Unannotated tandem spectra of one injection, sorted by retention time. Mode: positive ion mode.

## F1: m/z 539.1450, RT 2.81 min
213.006 11
231.020 21
289.060 100
378.195 8

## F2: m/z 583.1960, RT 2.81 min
144.081 58
145.085 5
217.097 100
218.098 8
228.161 5
566.245 15

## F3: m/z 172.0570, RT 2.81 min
91.054 4
103.055 47
104.057 5
117.063 8
118.065 4
127.055 9
128.051 100
129.044 5
129.054 9
130.064 23
131.072 5
132.083 8
144.082 6
145.076 21
145.087 4
155.062 25

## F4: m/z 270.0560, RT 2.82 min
102.064 25
103.053 35
106.064 17
107.006 16
110.072 15
110.976 34
112.080 29
115.007 16
116.011 63
116.021 32
121.057 17
121.067 100
123.043 30
123.054 19
124.076 15
128.075 18
145.031 19
149.059 14
152.110 26
152.126 26
154.967 45
163.087 13
170.082 17
170.127 19
187.031 13
189.079 50
194.077 14
213.006 49

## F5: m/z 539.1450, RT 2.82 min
144.084 6
160.076 4
213.007 4
217.098 8
231.017 19
245.093 5
289.060 100
290.060 7
290.070 11
330.175 5
347.103 6
360.178 4
365.116 6
378.193 15

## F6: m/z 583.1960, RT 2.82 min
144.081 63
145.084 5
217.098 100
218.094 4
218.104 8
228.161 6
566.241 15

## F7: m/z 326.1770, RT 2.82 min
70.065 66
82.068 5
86.096 11
92.049 7
98.065 6
110.071 5
112.118 7
116.068 31
116.075 34
125.058 5
134.948 5
138.131 6
156.087 7
162.059 5
175.074 5
183.150 11
191.099 6
192.093 6
200.096 5
201.144 5
213.124 100
214.126 16
224.189 5
245.116 18
248.096 5
252.131 6
305.905 5
308.084 8

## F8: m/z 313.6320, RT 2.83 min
81.034 11
96.055 23
104.107 57
112.114 25
131.057 11
138.091 26
139.109 16
140.109 29
154.061 11
157.101 16
158.070 15
160.074 15
168.069 15
176.111 27
179.079 13
184.075 100
197.121 13
209.094 11
214.134 11
215.105 12
219.162 13
251.087 15
254.115 22
268.158 15
277.160 13
286.093 12
297.135 13
297.151 11

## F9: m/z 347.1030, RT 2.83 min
84.080 33
84.086 43
98.068 19
99.005 19
116.078 20
120.048 21
120.087 20
130.057 29
144.070 22
144.099 22
157.050 59
158.064 35
168.069 100
172.063 30
174.055 20
186.073 22
202.105 20
207.033 21
218.119 26
225.109 26
228.134 26
244.108 20
244.120 79
301.122 46
301.133 88
302.159 36
303.146 20
329.128 28

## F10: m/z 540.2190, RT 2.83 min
102.057 5
144.080 72
149.081 5
180.075 9
192.136 5
215.113 6
217.098 69
250.150 10
274.089 5
289.063 5
289.072 11
306.130 10
312.166 7
322.168 10
330.170 25
331.172 7
332.214 6
348.185 7
360.181 18
364.151 6
365.155 6
367.089 6
378.163 9
378.190 100
379.202 13
522.244 9
523.207 10
523.254 10

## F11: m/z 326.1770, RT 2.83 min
70.066 67
86.098 11
98.060 13
116.070 59
116.075 19
117.073 11
126.057 9
128.128 7
133.086 6
146.092 7
155.064 6
163.133 6
183.146 6
192.139 12
196.132 7
208.047 7
208.146 6
213.117 42
213.126 100
214.129 7
237.080 9
245.090 6
245.115 11
253.086 6
290.124 8
308.178 7
309.126 6
309.151 15

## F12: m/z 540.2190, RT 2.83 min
112.075 7
144.082 59
175.124 8
177.093 9
177.110 9
182.052 10
190.107 9
213.859 7
215.089 12
215.110 7
217.098 24
217.106 10
236.115 13
250.153 8
272.054 8
274.099 23
289.070 10
330.161 11
330.177 23
331.177 18
348.142 7
360.181 22
361.193 8
378.192 100
379.193 18
381.121 10
430.213 8
435.216 13

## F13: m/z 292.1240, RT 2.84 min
164.072 23
192.066 47
210.077 100
211.077 4

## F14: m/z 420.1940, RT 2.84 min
97.073 15
112.116 23
127.039 55
127.962 11
144.064 10
158.062 18
171.062 10
172.106 11
174.056 11
178.124 40
186.056 19
190.096 13
226.143 37
226.151 20
228.162 11
232.051 21
232.064 100
233.066 13
244.158 21
289.114 16
307.110 11
350.163 10
355.126 16
355.142 17
376.198 12
402.212 51
403.164 27
403.212 16

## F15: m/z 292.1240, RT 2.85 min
120.081 7
164.072 30
192.066 56
210.076 100
211.082 10

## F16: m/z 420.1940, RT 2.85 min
69.035 10
127.039 60
130.050 8
130.062 8
159.051 11
159.063 15
160.074 8
172.075 12
178.127 30
186.055 21
190.073 10
190.082 11
191.127 10
208.132 13
226.146 46
226.159 14
228.159 22
232.063 100
244.153 24
263.081 14
313.096 8
320.133 8
355.122 11
355.142 12
402.176 19
402.206 30
402.219 13
403.218 22

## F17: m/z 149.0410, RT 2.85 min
53.041 5
80.050 12
91.053 4
103.042 6
104.049 15
106.068 4
107.057 4
107.071 5
108.044 100
109.045 6
131.058 7
132.046 5
132.077 5

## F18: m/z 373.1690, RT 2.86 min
108.047 15
112.114 19
113.037 13
114.059 19
116.072 32
129.103 13
130.047 16
137.095 21
138.026 13
160.073 15
164.109 17
168.105 13
170.081 19
181.081 15
190.120 29
212.138 13
218.117 16
228.157 15
230.139 100
237.089 26
242.101 29
254.159 17
273.100 13
283.154 15
294.087 14
307.164 32
337.169 22
355.202 19

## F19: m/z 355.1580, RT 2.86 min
81.035 20
112.046 20
112.076 19
114.054 29
115.092 21
122.063 31
126.074 22
135.082 45
162.052 22
164.107 100
164.124 21
168.101 19
169.081 19
170.080 58
178.094 41
194.083 24
194.119 35
196.144 22
207.098 21
212.131 88
216.068 22
221.176 22
224.014 22
236.180 38
254.156 19
259.189 20
307.166 36
309.141 19

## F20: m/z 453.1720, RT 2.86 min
120.069 9
145.078 13
149.023 13
152.077 13
160.069 8
161.069 8
172.088 100
173.095 27
174.100 7
186.057 10
187.031 8
190.097 24
213.009 11
213.088 6
240.048 8
246.094 11
252.111 10
259.096 7
264.106 10
264.117 10
274.091 7
277.121 7
280.121 9
291.135 8
296.142 8
337.122 8
358.667 16
453.176 9

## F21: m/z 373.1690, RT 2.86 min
86.095 23
108.083 25
112.112 55
116.072 63
123.084 29
129.101 23
129.108 22
130.053 22
138.054 22
160.073 34
163.086 27
164.106 29
164.114 69
177.101 39
197.103 28
210.115 49
212.129 37
230.140 100
230.153 50
232.155 32
254.164 23
282.078 22
307.161 69
307.177 44
309.137 28
319.166 27
328.222 24
356.138 22

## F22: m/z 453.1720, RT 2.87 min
102.054 33
110.975 21
116.061 22
120.065 23
140.070 26
144.083 20
145.075 33
145.084 21
154.963 22
167.065 22
172.082 65
172.091 74
173.092 59
187.025 56
189.064 23
190.098 100
198.080 30
200.094 22
213.007 20
213.021 44
213.126 29
239.104 20
246.097 35
355.119 23
395.094 21
408.190 21
435.225 22
453.166 24

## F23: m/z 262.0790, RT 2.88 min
79.055 5
103.057 6
105.071 42
106.070 4
107.050 13
130.052 5
133.066 100
134.058 14
134.067 17
147.080 7
162.065 17
168.062 4
172.039 5
174.057 8
174.068 5
180.065 13
200.037 9

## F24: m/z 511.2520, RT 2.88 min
86.099 20
114.057 10
120.051 10
131.114 14
136.086 22
144.088 11
180.011 12
188.079 26
199.114 17
217.098 41
217.113 25
217.127 11
222.088 11
231.104 16
242.177 11
248.125 100
249.135 14
265.153 17
272.116 11
309.066 12
316.176 11
321.145 20
351.063 23
396.209 14
398.187 57
406.226 16
406.240 15
482.695 11

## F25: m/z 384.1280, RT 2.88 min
107.051 14
118.064 13
120.079 15
123.045 14
132.080 38
135.043 13
136.074 21
136.082 18
140.050 14
149.026 18
149.038 13
165.057 17
175.087 23
207.066 13
207.088 15
219.120 16
219.134 14
221.140 19
223.106 14
224.102 12
224.111 30
225.111 13
237.130 21
237.143 25
270.110 22
283.142 100
284.145 14
357.137 13

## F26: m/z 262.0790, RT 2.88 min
103.053 4
103.058 6
105.070 34
107.051 17
115.058 4
116.031 4
122.063 4
133.065 100
134.062 28
147.045 9
147.083 7
162.055 5
162.069 12
168.065 5
172.039 6
174.056 9
174.066 4
180.067 22
200.035 10

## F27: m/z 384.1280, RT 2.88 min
108.043 23
120.082 12
123.045 22
126.057 18
130.065 20
132.080 59
135.042 13
136.076 24
149.020 15
149.028 14
150.026 12
165.056 45
175.087 23
178.131 14
203.086 13
207.071 14
208.071 23
208.132 24
219.125 41
224.109 42
225.125 14
237.137 44
266.138 12
270.113 26
283.139 100
283.152 36
284.136 17
367.186 13

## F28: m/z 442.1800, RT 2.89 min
116.073 12
127.043 7
128.070 7
129.101 6
134.097 16
158.102 7
170.095 8
177.102 8
186.129 9
188.129 9
214.115 19
214.129 17
215.125 7
232.129 32
232.140 9
234.127 7
244.131 12
245.135 8
249.116 7
262.146 100
263.157 7
268.162 7
280.151 34
280.165 9
281.159 12
342.210 7
346.139 7
358.152 7

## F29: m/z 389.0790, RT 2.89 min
85.031 6
86.098 7
118.057 7
130.050 6
148.118 9
157.050 7
160.989 6
168.066 6
176.106 5
186.058 8
187.057 5
187.150 7
204.979 12
204.992 17
215.053 100
221.070 10
229.076 12
232.058 12
250.104 6
260.011 6
273.092 35
273.103 13
274.149 7
285.060 45
331.064 7
371.076 5
371.093 9
372.203 6

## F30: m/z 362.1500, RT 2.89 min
97.028 18
98.059 12
110.072 13
115.040 10
126.057 81
145.078 14
148.080 11
149.025 100
160.038 13
172.081 9
172.092 13
177.099 11
186.058 10
207.066 46
208.134 16
208.153 11
226.116 9
232.060 10
244.080 16
244.156 10
262.071 44
262.081 14
262.129 13
263.095 9
280.081 19
326.159 27
344.170 79
345.171 17

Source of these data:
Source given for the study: cover crops
Study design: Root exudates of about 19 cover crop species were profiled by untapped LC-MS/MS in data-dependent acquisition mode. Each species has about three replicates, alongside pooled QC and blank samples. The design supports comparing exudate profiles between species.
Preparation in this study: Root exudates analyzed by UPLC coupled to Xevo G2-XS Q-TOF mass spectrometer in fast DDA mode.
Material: root exudate
Study: CoverCrop RootExudates LCMS/MS DDA
Keywords: cover crops
